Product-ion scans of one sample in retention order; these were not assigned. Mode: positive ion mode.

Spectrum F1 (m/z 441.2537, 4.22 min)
Mass, relative abundance
103.0742, 13
113.0635, 11
165.0973, 9
169.0432, 10
180.1095, 9
204.9200, 11
227.1399, 13
239.0639, 8
245.0743, 11
275.1666, 9
275.2009, 8
288.0733, 9
304.2255, 10
319.1173, 7
328.9940, 8
358.1476, 10
404.9187, 9
408.4211, 10
409.8842, 7
410.3795, 8
414.1643, 13
419.2697, 7
435.2376, 7
436.8537, 8
438.2521, 11
438.7468, 7
439.2797, 8
441.2554, 100

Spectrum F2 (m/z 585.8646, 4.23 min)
Mass, relative abundance
95.0488, 40
100.9879, 46
103.0792, 100
121.0662, 37
123.0347, 37
152.1075, 40
187.0732, 36
191.1284, 32
201.0556, 32
208.1306, 34
244.0980, 33
266.1438, 32
271.1404, 30
295.0997, 30
328.6998, 54
345.0273, 36
421.1268, 39
439.4799, 42
462.4817, 31
479.3228, 43
485.7913, 39
499.2608, 33
502.2260, 32
529.3831, 37
564.0214, 32
568.7917, 31
577.8134, 58
584.3430, 31

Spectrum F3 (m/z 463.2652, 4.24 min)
Mass, relative abundance
80.0220, 16
85.0674, 17
96.1002, 20
117.0935, 53
117.1465, 17
130.0290, 18
133.0814, 19
137.0627, 21
155.0736, 18
161.1190, 16
177.1160, 16
242.1277, 17
293.0953, 16
300.1725, 16
347.1849, 23
350.8759, 16
360.8604, 19
381.9222, 28
392.8102, 16
396.8720, 23
399.3570, 24
401.2198, 15
415.4871, 19
417.2703, 16
427.2995, 15
460.7876, 55
461.2543, 33
463.2702, 100

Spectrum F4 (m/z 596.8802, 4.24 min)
Mass, relative abundance
103.0747, 98
117.0939, 39
122.0391, 38
129.0497, 36
147.1014, 100
148.1093, 30
195.1210, 33
217.0853, 37
223.1615, 29
233.0695, 31
243.1498, 40
243.1734, 34
306.1735, 48
308.1148, 29
323.0487, 32
346.1535, 28
363.1348, 45
363.1825, 34
399.2622, 34
410.1131, 41
439.2612, 29
454.8230, 43
456.2474, 46
480.3153, 30
517.1202, 41
553.3238, 40
594.8000, 33
595.3594, 98

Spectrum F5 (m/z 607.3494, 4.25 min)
Mass, relative abundance
103.0745, 71
121.0868, 43
147.0986, 78
147.1157, 48
177.1073, 68
191.1329, 40
209.0874, 41
221.1356, 34
283.1478, 31
307.1056, 32
337.1006, 36
354.1270, 39
363.2162, 43
365.1997, 36
379.2119, 34
401.0049, 33
410.0980, 45
415.2686, 41
433.1880, 32
440.7331, 33
470.2205, 41
511.1208, 31
515.1604, 38
574.0581, 31
584.3156, 36
591.2089, 31
601.7806, 36
607.3558, 100

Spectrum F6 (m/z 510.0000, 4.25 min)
Mass, relative abundance
95.0240, 28
173.0625, 22
188.1006, 34
199.0886, 28
207.1338, 22
236.0114, 35
239.1295, 26
243.9459, 26
262.0681, 27
278.8878, 27
305.1328, 27
305.1769, 28
311.1375, 26
313.1106, 24
339.9792, 24
347.2164, 25
352.0910, 35
413.9359, 22
414.8509, 24
458.9840, 33
477.8348, 25
479.3206, 25
493.2429, 25
493.3059, 21
498.4931, 44
499.0327, 21
507.4976, 100
507.9981, 74

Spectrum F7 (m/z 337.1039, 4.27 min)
Mass, relative abundance
139.0807, 13
149.0363, 11
205.0850, 8
208.0834, 7
208.1484, 10
215.0623, 13
260.9204, 14
301.1362, 10
320.8995, 13
326.8937, 11
327.1501, 3
335.1801, 13
335.2234, 38
337.1018, 100

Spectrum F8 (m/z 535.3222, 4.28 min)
Mass, relative abundance
117.0944, 15
135.0829, 13
161.0636, 20
167.0734, 13
181.0824, 21
184.1225, 31
185.0455, 13
252.1270, 20
277.0890, 13
283.1555, 20
291.1602, 14
299.1921, 18
305.6762, 14
309.1653, 17
314.8419, 14
320.8655, 15
321.1248, 15
327.0439, 16
333.2022, 19
358.1475, 14
396.4817, 14
398.1250, 27
433.2657, 21
472.7917, 14
476.2677, 13
516.1340, 25
533.3129, 63
535.3235, 100

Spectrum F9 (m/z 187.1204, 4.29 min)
Mass, relative abundance
124.0794, 100
156.1151, 28

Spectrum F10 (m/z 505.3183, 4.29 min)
Mass, relative abundance
89.0664, 41
103.0768, 100
117.0912, 48
129.0909, 50
131.1100, 43
149.1078, 71
167.0706, 54
177.1135, 50
226.1001, 64
239.1332, 89
240.7997, 75
245.1344, 46
249.1117, 47
259.9149, 41
266.1831, 53
273.0831, 60
277.1622, 61
285.1668, 74
316.9459, 49
325.1606, 51
328.2238, 59
333.1868, 61
340.2035, 64
382.8643, 64
434.0009, 50
448.7274, 46
461.2720, 51
498.4972, 61

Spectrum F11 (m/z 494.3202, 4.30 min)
Mass, relative abundance
89.0577, 48
103.0781, 100
117.0958, 63
131.0716, 52
147.1017, 84
158.0932, 49
160.0978, 64
177.1053, 33
189.0913, 39
195.1093, 43
218.9281, 40
228.1416, 53
242.1462, 43
244.1579, 42
253.1060, 41
291.1160, 37
297.7724, 40
315.1740, 45
329.0091, 36
341.2115, 65
362.1232, 51
373.7299, 44
406.8496, 36
434.2216, 34
459.3054, 36
491.2875, 68
492.2984, 43
494.3170, 45

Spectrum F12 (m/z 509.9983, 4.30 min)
Mass, relative abundance
131.1073, 20
133.0819, 37
173.1242, 22
177.1081, 40
177.1296, 22
181.1267, 29
249.1496, 22
286.0589, 21
291.1558, 28
307.1539, 20
321.9287, 25
322.0119, 22
338.8910, 20
375.1768, 21
384.1373, 25
387.2271, 26
427.3401, 23
443.6726, 25
460.4960, 23
465.2277, 25
480.1376, 28
498.4980, 49
498.6646, 32
507.2946, 89
507.4944, 94
507.7113, 27
507.7939, 98
508.2921, 100

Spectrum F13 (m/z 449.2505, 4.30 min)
Mass, relative abundance
131.1100, 34
149.0683, 43
167.0680, 31
176.1052, 51
177.0546, 34
189.0924, 36
190.9486, 31
204.1439, 45
208.1055, 35
219.1322, 30
233.1090, 43
234.0964, 33
235.1508, 30
255.1011, 38
261.1485, 39
309.1613, 31
328.8983, 40
353.1907, 39
375.2602, 48
375.8235, 40
386.8878, 35
405.3135, 37
411.9378, 31
413.2174, 31
425.9177, 38
426.8528, 34
447.2974, 54
449.2446, 100

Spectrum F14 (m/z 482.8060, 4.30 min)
Mass, relative abundance
103.0754, 54
133.0871, 53
134.0885, 28
137.0588, 35
151.0828, 34
159.1083, 28
161.1189, 29
174.1076, 35
221.0700, 29
239.1368, 42
251.1273, 45
261.1064, 35
268.1592, 33
271.1470, 33
289.1562, 36
293.0662, 41
297.1193, 33
339.1896, 28
387.1681, 31
399.1551, 28
421.1758, 30
428.8532, 71
435.2668, 40
457.7904, 29
458.1800, 41
477.2876, 39
481.2486, 100
481.2866, 50

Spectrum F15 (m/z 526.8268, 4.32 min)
Mass, relative abundance
102.0674, 36
103.0765, 89
117.0877, 42
133.0850, 49
147.1028, 92
213.1378, 39
269.0777, 34
291.0984, 35
298.2116, 47
305.1465, 32
316.0711, 47
323.1082, 40
323.1578, 43
333.1042, 36
341.2154, 37
355.1859, 32
372.2687, 32
398.1530, 35
405.1246, 36
407.1215, 41
434.2515, 37
440.1295, 38
448.8813, 47
452.7879, 46
465.8220, 33
524.3496, 55
525.3210, 55
526.8324, 100

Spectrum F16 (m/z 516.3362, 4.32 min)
Mass, relative abundance
89.0598, 43
90.0704, 28
103.0749, 57
104.0766, 31
117.0890, 39
133.0863, 39
147.1011, 43
177.1129, 37
194.1330, 31
226.0835, 29
231.1339, 28
248.9618, 35
267.0957, 37
322.1623, 28
327.0548, 34
337.1708, 36
341.1312, 31
349.8774, 30
382.8140, 29
404.9297, 27
406.1003, 30
433.9793, 32
491.6566, 30
498.4966, 100
501.2771, 39
507.4976, 68
509.4174, 28
514.3042, 50

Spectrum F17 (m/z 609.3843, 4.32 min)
Mass, relative abundance
102.0669, 10
140.0636, 14
175.1094, 8
179.0689, 11
180.0045, 9
201.1256, 9
207.0985, 8
233.1207, 9
236.1005, 8
275.0543, 8
282.0724, 9
309.1321, 8
320.9219, 7
334.0718, 7
395.2224, 8
419.8463, 13
433.1838, 8
456.1149, 10
457.2904, 9
477.3007, 10
483.1357, 9
516.9062, 8
517.8275, 12
531.1423, 10
573.3693, 8
599.7479, 13
607.3324, 11
609.3806, 100

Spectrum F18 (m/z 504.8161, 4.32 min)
Mass, relative abundance
103.0749, 100
117.0803, 30
133.0272, 26
133.0868, 51
147.1036, 36
177.1110, 35
237.1652, 39
238.8875, 27
254.8672, 31
261.1277, 31
283.1719, 32
299.8936, 38
327.0681, 37
343.2195, 38
373.8727, 40
375.1903, 30
380.8411, 43
390.8497, 37
398.8017, 48
420.0609, 27
435.7680, 31
459.8316, 29
467.1459, 38
477.3008, 27
481.1560, 33
487.2972, 28
498.4948, 27
503.2632, 46

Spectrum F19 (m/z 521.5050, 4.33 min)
Mass, relative abundance
152.9937, 14
159.1196, 17
166.1136, 18
185.0937, 13
189.0477, 14
249.1265, 19
250.1503, 15
295.8638, 19
307.1568, 16
327.1184, 13
337.0649, 14
350.3949, 23
376.1414, 20
408.8239, 24
438.7900, 14
451.2799, 16
460.1645, 20
462.9795, 13
465.2075, 14
478.2628, 16
480.4807, 17
484.8575, 21
489.4960, 15
498.5271, 21
507.5052, 56
507.9982, 20
516.5033, 14
519.3082, 100

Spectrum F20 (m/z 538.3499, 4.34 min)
Mass, relative abundance
103.0780, 56
117.0923, 78
133.0860, 96
147.1003, 49
161.1248, 34
165.1038, 43
168.9771, 34
177.1058, 69
178.1183, 36
191.0789, 34
191.1249, 43
202.1337, 33
231.0779, 32
241.0778, 38
253.1602, 35
272.7215, 34
283.1857, 52
287.1622, 45
314.2198, 33
351.2078, 37
431.2090, 33
433.2325, 58
458.1237, 41
477.2848, 43
478.2803, 34
517.2925, 38
535.3237, 100
536.3278, 84

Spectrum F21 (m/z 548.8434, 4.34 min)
Mass, relative abundance
80.0517, 28
103.0758, 100
131.1048, 22
133.0887, 69
189.1169, 22
211.1280, 25
217.1292, 23
231.1367, 28
267.1572, 27
291.1105, 22
294.9047, 21
307.1588, 22
317.0613, 21
351.1779, 31
416.2621, 25
421.1213, 25
425.1801, 20
427.1514, 25
429.7575, 22
435.2223, 24
480.2374, 21
481.2572, 22
489.5992, 28
510.6528, 21
527.0012, 27
547.2848, 91
547.3259, 26
548.8437, 64

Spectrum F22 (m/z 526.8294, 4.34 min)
Mass, relative abundance
87.0451, 30
103.0765, 100
103.1165, 45
117.0922, 36
133.0874, 69
135.1168, 30
151.0262, 29
175.1128, 32
177.0893, 32
205.1400, 37
208.1099, 28
228.1768, 29
274.9332, 32
311.2013, 34
317.1610, 28
371.1106, 40
385.1893, 30
395.1450, 38
418.2068, 37
436.8037, 35
437.2437, 41
450.1485, 28
463.7166, 46
507.5016, 62
509.8784, 46
524.8592, 85
525.2950, 29
526.8268, 66

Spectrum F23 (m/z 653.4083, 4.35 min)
Mass, relative abundance
133.0828, 8
153.0885, 9
210.0900, 7
219.1357, 6
238.1569, 7
293.0784, 8
299.0947, 6
309.0683, 7
353.8296, 8
360.0927, 6
360.8634, 7
364.1482, 6
370.9857, 7
377.0696, 8
384.1013, 6
393.1667, 7
451.3106, 8
470.3201, 6
486.3009, 9
507.2558, 7
518.1206, 12
528.8661, 9
581.1315, 7
601.2070, 8
634.3356, 9
650.3169, 10
651.3714, 12
653.4033, 100

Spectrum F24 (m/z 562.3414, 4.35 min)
Mass, relative abundance
103.0786, 50
117.0870, 30
133.0847, 100
134.0875, 20
147.1018, 82
178.0755, 21
209.1411, 23
243.0889, 17
249.1106, 18
261.1827, 24
317.1768, 21
321.0523, 22
359.2285, 24
365.2023, 18
377.2360, 17
397.6965, 20
408.3793, 18
427.2973, 19
493.5240, 33
505.2941, 18
517.0703, 26
525.1977, 17
543.3516, 17
546.2979, 17
553.3189, 17
559.3141, 19
559.3822, 25
560.3153, 19

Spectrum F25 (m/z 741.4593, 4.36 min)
Mass, relative abundance
89.0655, 4
103.0731, 4
149.0586, 4
175.0941, 6
201.1016, 4
205.0509, 6
209.0852, 4
221.1275, 5
272.1686, 4
337.0748, 4
338.1335, 5
369.1582, 5
430.4611, 4
458.2613, 4
532.6638, 4
555.7641, 4
566.3265, 4
576.6754, 4
579.5416, 4
646.7166, 5
652.3624, 7
661.5859, 4
717.7606, 4
738.3437, 4
738.4931, 6
739.2495, 4
739.9567, 5
741.4629, 100

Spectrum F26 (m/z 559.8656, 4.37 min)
Mass, relative abundance
89.0587, 72
103.0757, 62
133.0848, 85
145.0838, 59
147.1010, 100
160.0414, 32
163.1145, 37
177.1113, 67
195.1073, 38
206.1323, 35
209.1436, 41
221.1373, 60
233.0670, 34
262.9203, 36
263.1484, 35
292.6955, 48
347.1605, 42
375.1903, 43
377.2311, 33
385.2372, 32
429.1488, 46
441.2876, 50
493.5031, 36
499.2586, 57
507.4417, 53
522.2847, 34
533.9321, 35
558.3190, 40

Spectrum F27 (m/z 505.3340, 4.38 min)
Mass, relative abundance
89.0597, 5
90.0637, 3
177.1117, 4
181.0166, 3
205.0449, 3
215.0417, 4
220.1377, 3
261.0888, 2
309.2018, 3
312.8921, 3
329.2116, 3
342.1920, 2
370.8902, 3
371.9063, 3
387.1743, 3
397.2082, 3
398.8702, 4
405.2231, 2
412.2154, 3
416.8247, 5
429.2800, 2
469.1644, 3
487.3037, 3
498.4921, 4
502.3379, 2
503.2257, 2
503.3235, 3
505.3355, 100

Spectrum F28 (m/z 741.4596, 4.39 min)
Mass, relative abundance
183.0805, 9
237.1493, 7
243.0880, 7
255.0825, 6
304.1186, 6
318.1797, 6
365.0979, 7
367.1091, 6
391.2116, 9
398.1789, 6
403.0817, 7
408.7598, 7
424.8385, 7
471.6557, 7
473.8165, 7
496.9131, 7
519.2709, 7
525.1909, 7
557.6459, 7
570.1859, 7
587.2952, 6
607.2110, 8
610.7036, 6
626.4277, 8
685.2720, 8
739.2369, 9
739.3287, 8
741.4557, 100

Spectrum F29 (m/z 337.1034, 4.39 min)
Mass, relative abundance
115.0343, 11
120.1263, 3
199.0566, 9
211.0950, 11
225.8547, 10
231.8892, 11
235.1714, 11
239.9494, 13
249.0782, 11
259.2177, 12
264.1561, 5
269.1360, 15
277.0858, 12
292.1837, 2
295.1273, 16
295.1785, 5
316.9033, 7
318.0509, 8
318.8561, 12
318.8854, 10
320.9372, 3
321.0571, 3
321.1113, 11
321.2107, 10
323.8016, 10
328.1762, 14
335.2182, 28
337.1048, 100

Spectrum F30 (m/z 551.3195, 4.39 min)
Mass, relative abundance
103.0791, 37
115.9541, 21
118.0937, 22
118.9951, 20
136.0803, 23
147.1022, 39
149.1207, 22
153.0908, 21
181.0804, 19
184.0746, 37
203.0331, 21
217.1144, 22
307.1880, 24
309.1676, 25
353.7824, 21
355.1218, 20
365.2497, 21
388.8098, 21
407.2302, 20
464.3524, 28
469.1010, 23
477.0988, 29
497.1602, 21
527.2809, 34
549.1622, 35
549.2758, 20
549.3734, 75
551.3190, 100

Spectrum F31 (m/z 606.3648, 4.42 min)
Mass, relative abundance
87.0424, 34
89.0719, 45
117.0843, 39
133.0868, 100
176.1335, 42
177.1107, 36
207.0675, 36
236.1621, 37
261.1544, 31
283.0189, 31
289.0506, 33
331.0776, 44
347.0250, 35
351.0221, 38
353.2161, 33
396.8527, 36
443.2107, 35
448.3349, 44
451.8178, 42
459.2817, 42
464.9637, 33
521.5339, 32
563.2580, 32
577.3393, 36
582.7493, 33
596.1920, 54
603.3187, 56
604.3757, 65

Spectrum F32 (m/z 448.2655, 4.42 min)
Mass, relative abundance
103.0775, 51
111.0421, 11
133.0688, 12
134.0945, 12
147.0987, 28
151.0830, 25
158.0946, 16
161.1188, 19
177.1141, 17
178.1174, 20
180.1053, 14
189.1152, 11
205.1227, 13
229.0661, 11
241.0494, 11
266.1458, 11
267.1190, 10
313.1615, 12
319.1695, 11
330.1934, 11
336.8035, 15
347.1976, 11
417.2421, 12
421.2307, 10
445.7580, 20
446.2440, 15
446.7649, 12
448.2666, 100

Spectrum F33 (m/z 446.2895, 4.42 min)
Mass, relative abundance
89.0633, 15
103.0761, 100
104.0806, 17
117.0911, 51
118.0937, 13
133.0644, 16
133.0848, 35
147.1027, 24
166.1245, 14
177.1132, 74
179.1254, 16
191.1159, 15
202.1204, 31
221.1537, 18
245.1337, 17
247.8002, 24
251.0831, 27
279.1720, 14
281.1630, 16
326.1762, 17
338.6742, 17
345.1943, 48
358.1411, 18
377.1288, 18
412.8683, 15
427.2439, 19
427.8763, 18
433.2439, 15

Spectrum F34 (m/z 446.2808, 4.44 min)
Mass, relative abundance
89.0596, 74
103.0749, 100
117.0910, 83
133.0851, 78
147.1004, 54
156.0826, 25
177.1127, 46
188.0798, 29
190.0822, 28
205.1435, 32
209.1411, 29
213.1382, 28
235.1525, 34
249.1371, 25
271.9240, 26
283.1638, 24
284.1227, 26
297.1928, 23
315.8566, 25
338.8571, 33
345.1860, 28
350.8568, 27
360.3663, 30
368.0451, 27
382.9197, 26
401.2486, 23
407.2415, 34
421.2495, 26

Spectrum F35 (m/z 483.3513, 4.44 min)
Mass, relative abundance
91.0538, 22
103.0753, 100
104.0773, 28
115.0750, 34
117.0924, 49
133.0817, 20
137.0971, 19
147.0994, 18
148.1002, 18
165.1019, 21
195.1131, 21
202.1171, 20
233.1742, 28
235.1100, 20
235.1452, 19
251.1243, 24
266.1402, 23
281.9265, 24
305.3414, 24
311.9169, 23
408.1839, 23
408.2195, 20
416.2104, 27
435.2446, 21
464.8835, 25
467.8687, 20
481.7909, 21
483.3510, 25

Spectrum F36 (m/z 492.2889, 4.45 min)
Mass, relative abundance
89.0580, 9
103.0759, 40
117.0960, 5
123.0786, 5
125.0969, 7
131.1062, 5
151.0851, 5
173.0992, 7
227.1262, 10
255.0852, 5
297.1880, 11
423.7510, 6
440.0434, 5
451.2523, 5
454.3755, 7
464.1443, 5
473.0114, 7
489.2725, 10
489.3000, 10
489.7810, 19
489.8162, 7
490.3064, 10
492.2884, 100

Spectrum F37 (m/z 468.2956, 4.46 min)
Mass, relative abundance
88.0517, 17
89.0599, 36
103.0751, 100
117.0914, 35
133.0868, 35
147.1048, 30
147.1300, 23
148.1086, 17
161.1167, 28
175.1062, 19
177.1167, 36
189.0955, 17
191.1293, 33
192.1073, 21
212.9155, 21
233.1510, 24
233.2590, 20
267.1550, 29
275.1611, 18
323.1999, 19
329.2051, 20
341.3957, 18
370.8823, 20
435.2484, 21
465.2497, 18
465.2901, 21
466.2167, 37
466.2505, 47

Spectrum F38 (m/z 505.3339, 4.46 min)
Mass, relative abundance
85.0555, 10
103.0744, 34
129.0874, 13
133.0834, 20
145.0870, 10
147.1009, 39
161.1148, 12
166.0871, 9
173.0950, 16
237.1791, 12
246.1461, 9
267.1774, 10
272.7054, 9
275.1762, 11
368.1054, 10
386.2017, 8
389.2150, 9
408.1989, 8
423.1934, 8
448.2566, 8
448.9950, 8
449.2314, 9
465.7514, 10
467.8697, 8
486.3189, 8
502.2893, 8
503.3026, 11
505.3354, 100

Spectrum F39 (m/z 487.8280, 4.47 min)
Mass, relative abundance
103.0766, 98
104.0787, 37
117.0898, 100
133.0853, 81
147.1021, 42
151.0924, 34
161.1138, 46
161.1284, 49
162.1033, 28
175.0907, 48
177.1091, 45
224.1308, 50
235.1244, 37
235.9145, 30
237.1604, 39
241.1474, 34
245.1401, 28
246.1426, 52
253.1590, 38
288.1776, 32
297.1797, 35
300.1710, 31
346.1892, 31
358.1996, 29
389.2146, 30
439.7544, 30
446.8593, 41
463.2564, 37

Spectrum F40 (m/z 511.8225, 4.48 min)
Mass, relative abundance
89.0599, 17
103.0758, 100
104.0768, 13
117.0910, 43
133.0862, 25
143.1046, 12
147.0992, 36
161.1176, 25
162.1163, 12
171.1105, 14
177.1119, 30
180.1031, 36
191.1282, 25
205.1478, 16
238.1523, 12
253.1605, 18
279.1804, 19
281.0449, 11
297.1931, 12
330.9286, 12
362.7896, 12
491.2819, 14
498.4901, 24
498.6584, 13
507.4986, 36
509.2602, 19
509.3293, 28
510.2568, 17

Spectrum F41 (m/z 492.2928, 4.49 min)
Mass, relative abundance
103.0765, 41
117.0978, 25
129.0890, 24
140.0925, 20
147.1040, 22
148.1058, 23
149.0930, 19
177.1087, 25
187.1490, 19
191.1369, 22
193.0872, 29
199.0933, 43
202.1181, 24
253.1205, 22
273.1538, 18
297.1846, 20
335.1292, 19
339.1245, 19
399.3565, 19
407.2184, 32
414.3508, 31
419.2592, 19
433.2241, 19
449.2337, 18
474.2837, 18
489.8025, 21
490.5946, 19
492.2882, 100

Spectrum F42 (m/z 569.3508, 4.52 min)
Mass, relative abundance
89.0605, 20
103.0753, 89
105.0696, 21
117.0989, 26
131.0692, 24
133.0889, 49
145.0852, 25
147.1015, 100
161.1162, 40
173.0979, 25
202.1256, 59
227.1312, 27
237.1649, 33
246.1457, 27
253.1595, 27
262.9128, 22
295.2020, 35
373.0857, 21
410.8553, 22
414.2217, 22
451.4716, 33
468.9301, 23
523.2719, 22
535.3843, 23
566.3246, 25
567.3083, 44
567.3840, 29
567.8016, 40

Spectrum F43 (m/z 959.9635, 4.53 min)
Mass, relative abundance
89.0582, 20
191.0658, 23
226.0828, 28
285.0951, 17
286.1086, 16
335.0958, 20
342.1102, 17
343.0822, 15
345.2696, 15
356.0192, 17
358.1364, 21
364.1774, 21
367.2584, 16
393.8134, 19
433.1380, 19
446.0762, 15
459.1647, 26
468.1614, 21
501.1472, 23
648.6750, 26
655.1403, 16
790.0855, 17
791.2586, 22
837.8598, 19
902.1149, 24
911.2086, 34
956.6591, 22
959.9680, 100

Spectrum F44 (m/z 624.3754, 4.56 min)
Mass, relative abundance
101.0602, 8
103.0743, 7
104.0804, 7
133.0869, 23
147.1065, 11
161.1168, 14
177.1139, 11
184.1202, 8
190.1172, 7
206.1321, 7
239.0790, 6
269.9443, 11
334.1912, 7
361.1438, 7
407.2244, 7
435.2521, 6
495.1669, 6
519.4910, 9
561.3532, 6
583.2634, 7
593.7225, 9
606.5312, 10
615.0356, 7
621.3773, 11
621.8852, 38
622.0266, 43
622.4056, 12
624.3738, 100

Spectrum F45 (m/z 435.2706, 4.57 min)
Mass, relative abundance
102.0535, 8
103.0733, 19
113.1020, 8
131.0894, 8
133.0851, 11
147.0722, 10
147.1012, 8
177.1147, 19
183.0942, 8
188.1141, 13
191.1334, 8
195.0705, 7
224.1277, 9
227.1257, 6
286.6820, 10
327.2022, 7
329.8914, 10
333.2108, 7
343.1239, 7
383.1553, 8
391.2047, 7
397.1469, 12
416.2027, 7
416.2356, 10
418.2087, 9
418.2627, 7
433.2570, 36
435.2712, 100

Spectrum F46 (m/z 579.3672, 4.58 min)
Mass, relative abundance
103.0798, 8
143.1056, 6
159.1190, 7
165.0933, 8
176.1115, 6
199.0249, 7
223.0947, 7
230.1084, 8
235.1419, 9
280.1302, 10
292.8674, 6
309.1199, 8
335.1472, 6
337.8020, 9
346.8117, 8
347.2188, 6
362.1413, 6
382.0517, 7
436.2309, 6
486.8427, 8
513.4971, 8
524.5722, 6
541.2986, 6
576.3345, 8
577.0189, 6
577.3278, 32
577.8204, 7
579.3680, 100

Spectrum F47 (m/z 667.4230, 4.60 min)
Mass, relative abundance
91.0531, 3
105.0155, 4
133.1128, 4
138.1008, 4
147.1086, 7
169.0618, 3
177.1109, 5
195.0880, 4
244.1538, 4
256.0941, 4
291.1884, 4
292.1733, 5
293.2299, 4
303.0789, 3
332.0694, 4
356.1264, 4
385.0056, 4
386.1394, 4
407.2233, 3
437.2726, 3
448.2273, 4
503.3180, 3
515.8254, 5
543.0165, 4
665.3551, 6
665.3916, 7
665.9042, 9
667.4267, 100

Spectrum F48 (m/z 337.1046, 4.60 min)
Mass, relative abundance
84.0425, 17
121.1037, 17
139.1149, 14
189.1132, 29
222.1031, 17
225.1041, 23
226.1011, 14
229.1911, 14
249.0894, 8
265.0867, 3
282.8901, 16
284.0960, 19
284.8929, 24
293.2225, 16
296.8788, 12
301.8966, 9
302.8935, 25
303.1964, 14
306.1596, 16
307.1310, 4
308.9009, 22
313.9852, 15
319.1269, 17
320.2489, 16
326.9228, 6
335.2278, 12
337.1034, 100

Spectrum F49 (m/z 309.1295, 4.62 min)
Mass, relative abundance
131.0054, 14
194.0903, 16
211.1225, 12
216.9278, 17
230.9215, 13
251.2025, 15
255.0735, 6
266.7114, 6
273.1308, 15
278.9278, 19
280.1323, 4
294.2094, 17
300.9180, 18
306.9977, 17
309.1302, 100

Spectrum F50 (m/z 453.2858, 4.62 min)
Mass, relative abundance
85.0670, 24
87.0506, 24
103.0754, 95
117.0898, 100
118.0919, 25
133.0860, 54
136.0083, 33
147.1044, 79
148.1028, 33
158.0908, 28
165.0995, 27
177.1207, 43
191.1288, 42
226.1146, 29
238.1622, 29
288.1737, 28
314.3055, 31
361.2233, 27
364.0663, 33
365.1037, 25
368.8794, 36
376.9569, 26
381.0196, 23
389.2233, 25
422.2706, 27
431.2844, 28
433.0496, 24
451.2820, 27

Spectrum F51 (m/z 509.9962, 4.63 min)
Mass, relative abundance
89.0589, 22
103.0749, 50
117.0935, 22
133.0856, 42
134.0889, 21
147.1014, 84
148.1057, 18
151.0885, 28
161.1188, 25
167.0588, 22
177.1119, 31
196.1118, 21
205.1396, 19
207.0516, 19
211.1500, 19
239.1351, 20
242.8152, 24
261.1512, 22
283.1722, 32
286.1460, 20
290.1549, 24
321.9049, 19
349.1927, 18
407.1226, 23
490.3055, 21
498.4909, 66
507.2883, 22
507.4921, 100

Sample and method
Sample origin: Homo sapiens
Instrument: maXis
Preparation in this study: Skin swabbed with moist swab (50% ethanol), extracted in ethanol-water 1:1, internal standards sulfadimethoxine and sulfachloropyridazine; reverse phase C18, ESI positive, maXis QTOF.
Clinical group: healthy
Material: facial skin swab
Method: C18 reverse phase, ESI positive, maXis
Extract: ethanol-water 1:1
Study: Shiseido skin samples
